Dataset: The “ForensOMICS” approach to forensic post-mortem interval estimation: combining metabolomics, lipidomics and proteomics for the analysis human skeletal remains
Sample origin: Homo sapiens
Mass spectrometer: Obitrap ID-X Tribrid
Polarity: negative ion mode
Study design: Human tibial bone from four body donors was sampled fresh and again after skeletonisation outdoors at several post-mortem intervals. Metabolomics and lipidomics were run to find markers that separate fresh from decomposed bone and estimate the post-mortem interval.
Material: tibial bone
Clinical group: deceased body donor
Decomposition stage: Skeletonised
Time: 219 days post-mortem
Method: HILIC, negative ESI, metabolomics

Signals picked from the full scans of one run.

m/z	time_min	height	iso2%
476.133	1.73	2.9e4	-
518.280	1.74	1.1e5	-
517.281	1.74	5.1e4	-
506.987	1.74	4.6e4	-
367.085	1.74	3.8e4	-
445.294	1.74	3.3e4	-
526.864	1.74	3.2e4	-
488.325	1.74	3.1e4	-
384.144	1.74	2.8e4	-
474.273	1.75	1.1e5	-
491.336	1.75	8.7e4	-
490.149	1.75	5.4e4	-
611.200	1.75	3.9e4	-
447.274	1.75	3.5e4	-
547.264	1.75	3.2e4	-
805.072	1.75	2.9e4	-
698.253	1.76	8.8e4	-
460.138	1.76	7.4e4	-
1181.209	1.76	6.8e4	-
488.133	1.76	6.3e4	-
478.149	1.76	6.1e4	-
461.170	1.76	4.8e4	-
485.058	1.76	4.8e4	-
480.164	1.76	4.6e4	-
566.964	1.76	4.6e4	-
464.170	1.76	4.1e4	-
607.455	1.76	3.7e4	-
612.951	1.76	3.6e4	-
516.175	1.76	3.5e4	-
371.278	1.77	8.7e4	-
639.427	1.77	6.2e4	-
606.272	1.77	4.7e4	-
531.368	1.77	4.6e4	-
386.122	1.77	3.9e4	-
737.138	1.77	3.5e4	-
447.161	1.78	7.1e4	-
489.321	1.78	7.0e4	-
428.131	1.78	5.7e4	-
641.442	1.78	4.8e4	-
1189.217	1.78	3.7e4	-
